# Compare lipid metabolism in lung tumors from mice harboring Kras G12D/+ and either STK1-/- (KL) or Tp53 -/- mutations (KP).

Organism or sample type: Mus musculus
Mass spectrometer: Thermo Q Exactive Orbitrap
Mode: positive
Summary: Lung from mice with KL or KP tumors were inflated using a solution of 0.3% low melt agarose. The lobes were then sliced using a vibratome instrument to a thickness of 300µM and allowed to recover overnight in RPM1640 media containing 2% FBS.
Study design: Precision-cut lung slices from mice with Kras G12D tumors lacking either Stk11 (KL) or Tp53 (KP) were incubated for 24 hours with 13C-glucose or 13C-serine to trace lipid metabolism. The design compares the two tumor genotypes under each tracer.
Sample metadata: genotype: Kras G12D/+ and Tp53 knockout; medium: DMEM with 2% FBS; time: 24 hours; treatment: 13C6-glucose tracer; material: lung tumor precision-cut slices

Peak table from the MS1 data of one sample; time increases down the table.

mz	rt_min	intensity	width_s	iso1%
763.656	12.62	9.0e5	4	-
656.582	12.62	7.2e5	3	-
1175.814	12.62	6.6e5	5	-
868.606	12.62	6.6e5	10	-
692.523	12.62	6.0e5	7	-
573.488	12.63	2.1e6	6	-
576.498	12.63	1.2e6	5	-
1478.096	12.63	1.2e6	4	96
689.514	12.63	7.6e5	5	-
748.641	12.63	6.6e5	5	-
707.569	12.64	4.8e6	6	44
862.632	12.64	2.5e6	17	-
607.391	12.64	2.1e6	4	37
865.642	12.64	1.8e6	17	49
848.616	12.64	1.3e6	7	44
1325.902	12.64	1.2e6	4	-
864.638	12.64	7.7e5	13	-
744.665	12.64	6.3e5	3	-
690.580	12.64	6.1e5	3	-
798.628	12.65	5.7e6	6	-
756.634	12.65	4.9e6	7	-
773.580	12.65	4.0e6	6	34
685.435	12.65	2.9e6	5	50
722.501	12.65	1.4e6	4	-
1108.772	12.65	1.2e6	4	51
723.510	12.65	1.2e6	4	-
731.491	12.65	7.8e5	4	-
846.638	12.65	5.8e5	6	-
757.585	12.65	6.8e6	5	-
755.578	12.65	4.3e6	2	-
798.541	12.65	2.3e6	5	53
1553.114	12.65	1.1e6	3	-
574.491	12.65	8.7e5	6	-
563.540	12.65	8.2e5	6	-
1522.159	12.65	5.9e5	4	-
1339.882	12.65	5.8e5	4	-
1020.801	12.66	2.9e6	17	85
863.636	12.66	1.5e6	14	-
1583.217	12.66	1.4e6	7	103
835.668	12.66	1.0e6	7	-
624.236	12.66	1.0e6	5	58
1228.998	12.66	9.9e5	3	117
891.718	12.66	9.3e5	12	78
807.573	12.66	8.5e5	10	-
1326.905	12.66	7.9e5	4	-
591.498	12.66	6.1e5	6	-
1552.114	12.66	5.9e5	2	-
1561.224	12.67	1.0e6	8	39
964.781	12.67	9.3e5	7	53
802.641	12.67	8.6e5	6	-
687.496	12.67	7.7e5	5	-
1511.210	12.67	7.6e5	6	88
888.708	12.67	6.9e5	13	-
1325.867	12.67	6.6e5	7	-
870.622	12.68	1.7e6	20	-
668.523	12.68	1.3e6	5	32
1528.112	12.68	1.2e6	5	101
796.577	12.68	9.3e5	4	-
781.619	12.68	9.2e5	5	-
1539.155	12.68	9.0e5	5	-
1135.791	12.68	7.5e5	6	-
1564.165	12.68	7.0e5	8	-
723.564	12.69	3.9e6	7	46
825.620	12.69	2.5e6	7	28
665.514	12.69	2.1e6	5	38
1522.117	12.69	6.7e5	7	95
936.750	12.70	1.2e6	9	62
1508.198	12.70	1.1e6	5	-
690.505	12.70	6.6e5	5	-
647.503	12.70	6.2e5	6	-
720.555	12.71	6.2e6	7	47
1524.195	12.71	3.0e6	5	110
1556.198	12.71	1.2e6	5	118
1134.788	12.71	1.2e6	6	-
1538.151	12.71	8.1e5	5	-
787.684	12.71	7.9e5	6	-
1577.220	12.71	6.8e5	4	123
840.574	12.71	6.0e5	32	-
1527.204	12.72	5.2e6	5	64
1504.110	12.72	4.4e6	5	96
1514.152	12.72	4.2e6	5	83
775.645	12.72	4.0e6	6	76
824.616	12.72	4.0e6	7	-
773.638	12.72	3.7e6	5	-
774.641	12.72	3.7e6	6	-
771.630	12.72	2.8e6	7	75
780.579	12.72	2.2e6	10	-
779.657	12.72	2.2e6	6	50
841.701	12.72	1.2e6	15	76
789.690	12.72	1.1e6	6	-
827.626	12.72	1.1e6	6	65
890.703	12.72	7.8e5	7	-
1484.184	12.72	6.7e5	6	-
1546.161	12.72	5.8e5	4	-
784.582	12.72	6.0e6	7	-
774.540	12.72	5.9e6	7	46
800.616	12.72	5.4e6	8	-
781.584	12.72	3.9e6	7	46
770.626	12.72	2.8e6	7	-
820.586	12.72	2.2e6	7	48
783.671	12.72	1.2e6	8	53
1575.212	12.72	7.7e5	6	-
816.588	12.73	1.0e6	7	63
787.590	12.74	2.0e6	4	-
1480.111	12.74	1.6e6	5	69
802.575	12.74	9.1e5	6	-
1520.174	12.74	7.9e5	6	-
690.543	12.74	7.3e5	7	-
1508.126	12.74	6.4e5	5	-
1532.217	12.74	5.9e5	4	-
1486.121	12.74	5.8e5	5	-
801.619	12.75	2.6e6	7	41
644.524	12.75	1.8e6	6	42
800.556	12.75	1.1e6	8	49
851.709	12.75	7.0e5	18	-
561.519	12.76	4.1e6	5	28
536.516	12.76	1.6e6	5	49
534.509	12.76	1.5e6	5	41
548.555	12.76	1.2e6	4	-
542.536	12.76	1.0e6	5	56
623.503	12.76	9.9e5	6	55
666.505	12.76	6.7e5	3	-
1535.215	12.76	6.4e5	6	-
550.563	12.76	6.1e5	5	-
573.559	12.76	6.0e5	4	-
843.648	12.77	4.4e6	13	-
641.514	12.77	2.1e6	5	48
759.714	12.77	1.4e6	11	-
546.549	12.77	1.2e6	4	42
975.740	12.77	1.1e6	12	-
598.604	12.77	1.1e6	4	-
540.528	12.77	1.1e6	5	-
580.593	12.77	9.9e5	5	-
571.552	12.77	8.3e5	3	-
663.494	12.77	8.0e5	4	-
533.506	12.77	8.0e5	4	-
626.513	12.77	7.1e5	5	-
541.482	12.77	6.2e5	5	-
780.590	12.78	1.6e6	3	-
544.542	12.78	1.4e6	5	36
538.522	12.78	1.3e6	5	42
962.791	12.78	1.2e6	9	-
532.502	12.78	1.2e6	5	-
807.635	12.78	1.2e6	8	49
716.595	12.78	8.5e5	6	48
563.465	12.78	8.3e5	4	-
641.606	12.78	7.1e5	20	-
569.546	12.78	6.5e5	4	-
596.525	12.78	6.1e5	5	-
694.649	12.79	5.2e6	25	55
817.702	12.79	1.8e6	18	-
1540.165	12.79	1.2e6	11	106
1508.164	12.79	5.8e5	3	-
637.550	12.79	5.6e6	6	46
845.655	12.79	1.2e6	10	-
620.524	12.79	1.1e6	6	49
1543.183	12.79	8.6e5	6	76
893.778	12.79	8.1e5	6	65
740.522	12.79	5.8e5	16	-
599.503	12.80	3.1e6	6	39
1498.120	12.80	2.0e6	4	68
520.473	12.80	1.8e6	4	46
1553.220	12.80	1.7e6	6	79
924.785	12.80	1.5e6	28	-
1550.211	12.80	1.3e6	6	132
696.614	12.80	1.3e6	5	58
771.562	12.80	9.2e5	13	-
847.663	12.80	7.4e5	10	-
826.650	12.80	6.8e5	12	-
963.795	12.80	6.5e5	26	-
1474.121	12.80	6.2e5	4	-
617.514	12.81	3.0e6	5	44
1492.131	12.81	2.5e6	5	107
814.612	12.81	1.7e6	8	-
801.659	12.81	1.7e6	6	56
850.631	12.81	7.8e5	12	-
515.413	12.81	7.5e5	4	-
639.496	12.81	6.6e5	6	-
712.570	12.81	6.3e5	9	-
603.517	12.81	6.1e5	3	-
730.576	12.82	4.8e6	7	42
775.630	12.82	2.4e6	7	39
734.605	12.82	2.4e6	7	53
798.649	12.82	1.3e6	4	-
797.646	12.82	1.2e6	5	-
602.513	12.82	9.4e5	6	-
709.560	12.82	7.5e5	9	-
798.681	12.82	6.8e5	5	-
605.550	12.83	4.1e6	7	47
1534.178	12.83	2.6e6	5	72
640.602	12.83	1.5e6	18	-
1524.136	12.83	6.7e5	4	98
1579.236	12.84	3.8e6	5	80
808.666	12.84	2.3e6	6	54
711.566	12.84	1.0e6	10	-
1542.143	12.84	9.1e5	3	98
826.571	12.84	7.3e5	5	-
1629.251	12.84	6.9e5	6	-
646.613	12.84	6.4e5	4	-
608.560	12.84	6.1e5	7	-
